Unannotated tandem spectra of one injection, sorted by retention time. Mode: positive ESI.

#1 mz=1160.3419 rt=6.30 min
1160.330  100; 780.549  84; 758.572  50; 804.548  36; 782.562  27; 781.552  24
184.073  7; 721.473  6; 621.480  6; 759.552  6; 745.465  4; 758.610  3
759.574  3; 598.477  3; 770.555  2

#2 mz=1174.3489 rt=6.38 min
1174.341  100; 784.585  94; 806.568  80; 780.549  49; 758.566  47; 782.567  17
184.074  10; 759.574  10; 746.564  10; 808.590  7; 808.561  5; 781.553  5
809.588  4; 760.574  4; 747.486  4; 746.592  4; 805.570  4; 785.594  4
830.572  3; 747.572  3; 623.493  3; 832.573  3

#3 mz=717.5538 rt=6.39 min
576.507  100; 184.074  28; 575.502  9

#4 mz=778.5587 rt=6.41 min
637.521  100; 184.075  52; 579.538  20; 579.516  10; 743.620  5; 526.322  4
759.588  4; 124.999  3; 776.087  2; 635.504  2

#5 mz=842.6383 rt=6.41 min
784.587  100; 842.634  28; 184.074  11

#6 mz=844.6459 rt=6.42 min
786.593  100; 785.584  15; 184.072  11; 806.573  4; 502.306  2; 185.079  2

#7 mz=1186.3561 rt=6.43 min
1186.344  100; 806.563  52; 784.589  41; 780.549  26; 808.579  21; 758.565  18
807.569  17; 830.557  14; 785.586  9; 804.554  9; 184.074  8; 782.558  6
796.582  6; 830.580  6; 758.591  5; 746.573  5; 781.558  5; 747.499  4
821.587  4; 808.614  3; 772.595  3; 783.544  3

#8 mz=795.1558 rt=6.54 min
184.074  100; 786.592  24; 784.579  23; 785.589  22; 185.077  17; 611.500  12
758.570  11; 787.592  10; 780.555  10; 735.489  9; 504.341  8; 756.541  8
783.551  8; 761.594  8; 186.079  7; 782.579  7; 125.001  7; 747.490  7
478.330  6; 666.912  5; 783.597  5; 623.510  5

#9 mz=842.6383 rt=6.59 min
784.584  100; 184.073  12

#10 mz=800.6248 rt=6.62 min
742.575  100; 184.074  52; 185.077  8; 768.601  7; 790.568  4; 772.591  4
186.078  3; 773.587  3

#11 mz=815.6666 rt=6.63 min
184.074  100; 756.504  91; 757.618  55; 632.515  12; 185.074  9; 810.590  9
755.502  9; 186.077  8; 797.646  8; 632.490  5; 630.559  5; 812.967  4

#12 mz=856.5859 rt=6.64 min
856.578  100; 769.593  44; 673.515  11; 797.504  11; 798.608  9; 184.072  8
768.590  6; 773.593  1; 760.593  1

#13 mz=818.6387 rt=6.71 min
760.583  100; 184.073  37

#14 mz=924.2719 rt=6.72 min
924.268  100; 355.071  43; 371.102  43; 429.089  39; 445.121  27; 889.233  24
341.019  15; 281.052  12; 503.109  6; 519.139  6; 267.000  5; 223.064  4
297.084  3; 651.145  2; 415.038  2; 221.085  2; 207.033  2; 577.129  2
873.200  1; 593.157  1; 667.176  1; 147.066  1

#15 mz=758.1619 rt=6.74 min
184.074  100; 125.001  3

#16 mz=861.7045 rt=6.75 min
760.581  100; 184.073  49; 761.594  6; 185.075  4; 762.578  4; 552.338  3
762.602  2

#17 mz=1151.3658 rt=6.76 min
760.586  100; 782.569  87; 184.076  10; 761.585  8; 371.098  8; 783.573  7
723.472  6; 782.517  5; 768.598  5; 758.544  5; 355.073  3; 357.065  3
599.503  3; 665.622  3; 786.609  3; 783.548  2; 446.130  2; 757.621  2
373.094  2; 429.092  2

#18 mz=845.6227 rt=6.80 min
787.602  100; 845.633  79; 184.073  18; 786.595  8; 758.566  4; 762.591  3
185.074  2

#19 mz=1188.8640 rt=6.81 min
1188.874  100; 810.608  27; 786.605  26; 770.606  21; 811.603  12; 756.579  10
808.577  10; 771.595  8; 760.589  8; 810.570  6; 832.578  6; 184.073  5
809.586  4; 784.621  4; 769.588  4; 833.597  4; 780.545  4; 798.589  3
783.584  3; 782.573  3; 786.635  3; 832.567  2

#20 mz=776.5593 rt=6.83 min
776.569  100; 387.291  16; 635.543  13; 390.276  7; 184.074  6; 361.276  4
416.295  3; 185.075  1; 510.302  1; 758.545  1

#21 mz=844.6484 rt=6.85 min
786.598  100; 184.073  14

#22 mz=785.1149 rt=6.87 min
184.073  100; 782.566  9; 782.586  7; 783.583  6; 185.075  5; 761.589  3
599.493  3; 760.589  3; 749.513  3; 724.489  3; 603.522  2; 86.096  2

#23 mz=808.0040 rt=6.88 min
787.602  100; 786.599  75; 184.073  67; 788.604  46; 185.076  8; 785.087  2
186.079  2

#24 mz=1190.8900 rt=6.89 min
808.583  100; 1190.885  80; 786.599  79; 809.586  52; 787.603  35; 184.074  6
749.507  5; 625.517  4

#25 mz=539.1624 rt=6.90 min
539.164  100; 506.105  25; 283.048  24; 282.051  22; 284.049  22; 522.137  21
418.033  13; 281.051  13; 329.965  6; 147.067  5; 417.034  4; 328.965  4
343.014  4; 344.013  4; 148.066  3; 416.038  3; 327.965  3; 149.063  2
342.012  2; 221.083  2; 222.086  1; 224.082  1

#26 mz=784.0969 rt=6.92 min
184.073  100; 185.075  7; 125.001  3; 780.548  2; 761.582  2

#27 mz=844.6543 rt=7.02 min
786.600  100; 844.646  30; 184.074  11

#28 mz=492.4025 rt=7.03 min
102.130  100; 363.173  68; 492.403  60; 419.233  58; 475.303  42; 475.287  19
251.043  18; 307.111  16; 411.096  9; 149.022  9; 307.127  5; 100.118  4
60.084  4; 100.106  3; 391.285  3

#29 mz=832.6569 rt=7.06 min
774.600  100; 649.516  70; 773.508  60; 184.073  28; 745.597  20; 627.533  6
146.983  4

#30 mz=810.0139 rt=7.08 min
184.074  100; 750.512  22; 626.519  19; 604.532  5; 785.622  3; 625.510  3
185.080  3; 124.998  3; 789.610  3; 784.578  3; 791.657  3; 775.540  2
721.583  2; 788.616  2; 807.051  2; 146.983  2; 787.591  2

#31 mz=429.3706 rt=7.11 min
429.374  100; 165.091  23; 399.296  9; 390.288  5; 177.090  5; 163.111  4
205.124  4; 191.110  3; 149.095  3; 401.344  2; 175.112  2; 187.114  2
411.353  2; 219.145  2; 173.143  1; 201.122  1; 139.071  1; 383.361  1
303.241  1; 189.132  1; 135.084  1; 317.248  1

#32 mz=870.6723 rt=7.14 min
812.614  100; 870.666  24; 184.073  10

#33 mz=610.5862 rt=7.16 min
575.494  100; 610.588  67; 312.264  11; 59.063  9; 593.505  8; 339.280  7
369.353  7; 338.273  7; 311.261  5; 337.273  4; 574.498  4; 593.486  4
336.272  3; 313.266  2

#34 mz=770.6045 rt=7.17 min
770.600  100; 629.550  30; 184.074  19

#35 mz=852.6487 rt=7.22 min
852.646  100; 794.606  88; 184.073  18; 753.554  9; 765.604  8; 792.509  6
792.545  3; 764.613  3; 362.274  2; 792.484  2

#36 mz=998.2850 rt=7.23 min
998.287  100; 371.102  25; 355.071  23; 429.089  19; 445.120  17; 963.250  15
503.108  9; 341.018  8; 281.051  8; 519.139  3; 266.999  3; 223.063  2
297.084  2; 415.037  1; 221.084  1; 947.223  1; 593.157  1; 725.165  1
207.032  1; 741.195  1; 577.128  1; 147.066  1

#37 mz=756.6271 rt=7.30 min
738.623  100; 615.562  49; 576.570  46; 264.270  27; 558.557  14; 184.074  8
594.580  7; 614.555  7; 613.557  4; 236.238  3; 252.273  2

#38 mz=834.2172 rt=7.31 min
834.219  100; 371.102  39; 355.070  37; 445.121  25; 429.089  18; 341.019  14
281.051  10; 266.999  6; 774.576  6; 650.585  5; 775.576  5; 223.064  4
297.083  3; 651.586  3; 447.100  2; 207.033  2; 519.141  2; 503.110  1
184.072  1; 807.629  1

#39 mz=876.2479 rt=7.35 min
876.245  100; 788.617  79; 789.621  20; 184.072  8; 59.063  7; 817.512  2

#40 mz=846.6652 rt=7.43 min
788.615  100; 184.073  15

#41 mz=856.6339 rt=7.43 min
856.639  100; 798.630  12; 184.073  11; 796.640  1; 797.494  1; 797.633  1
826.558  1; 673.515  1; 796.612  1; 797.545  1

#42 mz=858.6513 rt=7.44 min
800.668  100; 184.073  20; 799.521  8; 675.532  6; 771.607  5; 799.658  4
828.622  3; 185.078  3; 782.654  2

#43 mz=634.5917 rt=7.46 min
599.502  100; 617.514  37; 313.275  26; 339.290  22; 634.596  21; 337.274  16
335.258  7; 361.274  5; 239.147  5; 261.220  5; 243.212  4; 287.237  3
311.259  3

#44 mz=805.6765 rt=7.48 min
805.671  100; 184.073  16; 746.601  3; 414.269  2; 747.609  2; 746.485  2
795.636  1; 622.612  1; 413.271  1; 622.493  1; 799.668  1; 746.564  1
415.265  1; 622.475  1; 800.662  1; 774.652  1; 664.580  1; 773.645  1
387.289  1; 788.610  1

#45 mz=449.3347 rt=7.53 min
449.341  100; 59.063  82; 419.311  18; 410.308  6; 350.349  4; 262.253  3

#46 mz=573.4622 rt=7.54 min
538.489  100; 59.065  40; 314.269  18; 538.514  10; 356.292  8; 313.285  8
300.273  7; 205.079  6; 453.191  6; 299.257  5; 313.275  3

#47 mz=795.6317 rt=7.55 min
795.631  100; 736.559  21; 612.568  11; 184.073  2

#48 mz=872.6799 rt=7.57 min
814.630  100; 184.073  15; 813.564  4; 785.592  2

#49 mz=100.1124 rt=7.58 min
55.058  100; 100.114  97; 83.088  71; 53.046  4; 58.067  2

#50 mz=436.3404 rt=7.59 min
436.340  100; 391.281  68; 149.021  50; 279.157  10; 406.294  9; 167.035  8
406.312  5; 71.087  5; 406.324  4

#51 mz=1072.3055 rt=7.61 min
1072.303  100; 371.102  38; 355.070  35; 1037.268  30; 445.121  29; 429.089  28
503.109  15; 341.019  13; 281.052  12; 519.138  6; 577.126  5; 267.000  5
297.083  3; 221.084  3; 1021.237  3; 415.038  3; 223.065  3; 815.206  2
799.179  2; 295.103  1; 207.033  1; 667.177  1

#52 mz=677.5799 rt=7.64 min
677.580  100; 59.064  18; 579.537  13; 369.356  6; 383.320  4; 174.132  1

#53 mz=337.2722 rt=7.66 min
337.272  100; 279.095  34; 59.065  6; 320.280  5; 236.137  4; 84.086  4
95.087  3

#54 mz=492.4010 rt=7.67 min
102.128  100; 475.296  43; 363.172  26; 492.408  23; 419.236  20; 251.044  11
149.023  10; 363.192  7; 307.110  7; 60.083  6; 101.119  3; 475.193  3
391.292  2; 313.171  2

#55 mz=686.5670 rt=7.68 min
686.569  100; 669.552  90; 651.534  80; 339.289  33; 387.291  22; 313.255  7
337.274  7; 365.309  6; 175.146  6; 295.240  5; 669.479  4; 173.136  3
287.236  3; 265.255  3; 135.115  3; 389.305  3; 361.282  3; 215.176  3
315.281  3; 83.084  3; 185.131  3; 315.254  2

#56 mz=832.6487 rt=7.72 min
832.658  100; 774.636  41; 184.073  8; 670.633  7; 773.516  6; 649.518  5
652.628  3; 630.628  3; 612.608  2; 803.127  2; 649.492  2; 691.596  2
627.540  1; 390.387  1; 773.627  1; 803.101  1

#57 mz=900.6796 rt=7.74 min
813.682  100; 900.681  89; 184.074  20; 787.665  4

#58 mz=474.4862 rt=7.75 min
474.489  100; 414.317  72; 457.460  56; 107.072  23; 275.269  21; 289.276  16
89.062  15; 405.310  14; 165.095  12; 414.260  10; 414.269  10; 414.288  10
377.348  9; 88.114  6; 413.310  3

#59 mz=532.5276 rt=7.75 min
515.411  100; 532.530  70; 329.211  31; 151.096  28; 143.016  23; 515.357  17
403.226  9; 89.063  7; 161.031  6; 115.018  5; 347.229  5; 55.022  5
333.293  4; 333.301  4; 277.210  4; 177.112  3; 209.116  2; 133.089  2

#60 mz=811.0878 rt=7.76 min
751.578  100; 627.589  73; 184.073  22; 792.672  14; 626.584  10; 750.577  7
264.267  4; 630.613  4; 750.548  3; 752.578  2

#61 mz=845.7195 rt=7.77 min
787.667  100; 184.074  20; 845.715  19; 787.598  4; 758.571  2

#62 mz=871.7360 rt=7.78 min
813.682  100; 184.074  16; 871.735  15; 812.566  4

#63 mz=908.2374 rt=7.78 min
908.239  100; 371.102  30; 355.070  27; 445.121  21; 429.089  14; 341.019  10
281.051  9; 519.140  4; 266.999  4; 297.084  3; 503.107  3; 223.064  3
521.119  1; 415.038  1; 207.032  1; 299.062  1; 447.098  1

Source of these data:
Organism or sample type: Rattus norvegicus
Study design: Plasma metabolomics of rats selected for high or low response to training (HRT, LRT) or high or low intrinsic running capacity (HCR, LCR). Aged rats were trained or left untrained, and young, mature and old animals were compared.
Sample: material: plasma; method: RP LC-QTOF
Study: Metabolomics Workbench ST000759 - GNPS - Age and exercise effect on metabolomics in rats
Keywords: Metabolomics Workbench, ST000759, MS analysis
